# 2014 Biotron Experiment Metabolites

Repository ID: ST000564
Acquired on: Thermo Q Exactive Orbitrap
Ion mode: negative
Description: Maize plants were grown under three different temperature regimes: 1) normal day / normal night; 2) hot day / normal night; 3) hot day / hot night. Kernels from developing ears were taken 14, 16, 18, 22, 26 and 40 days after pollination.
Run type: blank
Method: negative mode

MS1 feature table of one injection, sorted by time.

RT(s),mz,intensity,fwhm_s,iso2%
1012,325.1840,1.7e4,14,-
1013,90.9808,2.3e4,8,-
1013,854.5921,1.6e4,2,-
1013,874.4823,1.4e5,14,-
1013,111.0069,9.1e4,10,-
1013,858.6233,8.8e4,135,-
1013,926.3803,7.3e4,73,-
1013,796.4653,3.3e4,13,-
1013,993.3661,2.1e4,13,-
1013,798.4663,1.5e4,5,-
1013,212.9788,4.1e4,28,-
1013,113.1100,1.8e4,7,-
1014,499.2106,7.2e4,59,-
1014,175.0623,1.6e4,7,-
1014,114.9897,1.4e5,236,-
1014,536.1796,5.7e4,49,-
1014,158.0151,1.9e4,9,-
1014,266.0880,1.7e4,14,-
1015,728.5241,1.8e4,17,-
1015,144.9771,1.1e5,7,-
1015,308.9156,2.6e4,22,-
1015,257.9191,2.1e4,11,-
1015,112.0402,1.9e4,8,-
1015,123.9019,1.5e4,10,-
1015,594.9633,2.1e4,11,-
1015,318.9523,1.8e4,6,-
1015,118.9268,1.7e4,1,-
1015,158.0458,1.6e4,3,-
1016,814.6034,4.4e4,12,-
1016,797.4695,2.0e4,5,-
1016,264.9344,1.7e4,3,-
1016,138.0196,1.6e4,9,-
1016,823.5611,1.7e4,3,-
1016,141.0668,4.6e4,91,-
1016,655.0034,2.3e4,4,-
1016,127.0012,1.6e4,6,-
1017,218.9858,2.6e4,30,-
1017,653.0057,2.1e4,3,-
1017,292.9867,1.6e4,8,-
1017,93.0075,9.0e4,22,-
1017,130.9925,3.8e4,44,-
1017,822.5620,1.7e4,2,-
1017,112.9822,9.1e4,11,-
1017,189.9314,5.6e4,44,-
1017,160.9352,1.8e4,5,-
1017,141.0306,1.8e4,17,-
1017,191.1078,1.6e4,6,-
1018,112.9725,7.2e4,14,-
1018,461.2767,1.5e4,4,-
1018,374.9056,3.4e4,23,-
1018,792.5304,3.1e4,38,-
1018,98.9064,2.1e4,17,-
1018,742.5397,2.0e4,4,-
1018,96.9692,1.5e5,5,-
1018,87.0082,1.2e5,32,-
1018,154.9959,4.5e4,23,-
1018,801.5472,2.5e4,22,-
1018,224.0927,1.7e4,6,-
1018,92.9275,1.5e4,5,-
1019,75.0080,5.7e4,10,-
1019,294.9819,4.4e4,30,-
1019,112.9534,4.3e4,9,-
1019,230.9857,3.5e4,28,-
1019,112.0039,2.8e4,17,-
1019,333.2562,1.8e4,2,-
1019,673.0960,1.8e4,3,-
1019,815.6068,2.6e4,10,-
1019,111.0086,2.2e4,3,-
1019,461.2943,1.6e4,2,-
1020,104.9537,1.4e5,22,-
1020,800.5466,4.7e4,28,-
1020,939.5402,2.9e4,10,-
1020,857.6750,6.8e4,137,-
1020,888.5491,1.8e4,2,-
1020,100.9672,1.6e4,1,-
1021,127.0149,1.2e5,17,-
1021,166.0619,8.5e4,3,-
1021,168.9340,1.5e5,2,-
1021,137.0231,1.4e5,3,-
1021,224.0814,1.4e5,2,-
1021,174.0668,1.4e5,2,-
1021,196.0259,1.4e5,1,-
1021,216.0523,1.3e5,2,-
1021,123.0562,1.3e5,3,-
1021,164.9395,1.2e5,2,-
1021,207.0547,1.2e5,3,-
1021,160.0707,1.1e5,3,-
1021,111.0328,1.1e5,3,-
1021,139.0154,9.9e4,2,-
1021,198.0611,9.7e4,3,-
1021,78.0091,9.5e4,3,-
1021,166.9421,9.3e4,8,-
1021,185.0827,8.8e4,5,-
1021,176.0699,8.3e4,2,-
1022,126.0215,1.1e5,2,-
1022,231.9310,8.1e4,3,-
1022,151.0384,8.7e4,3,-
1022,97.0277,8.6e4,4,-
1022,265.0672,7.0e4,1,-
1022,169.0474,6.7e4,8,-
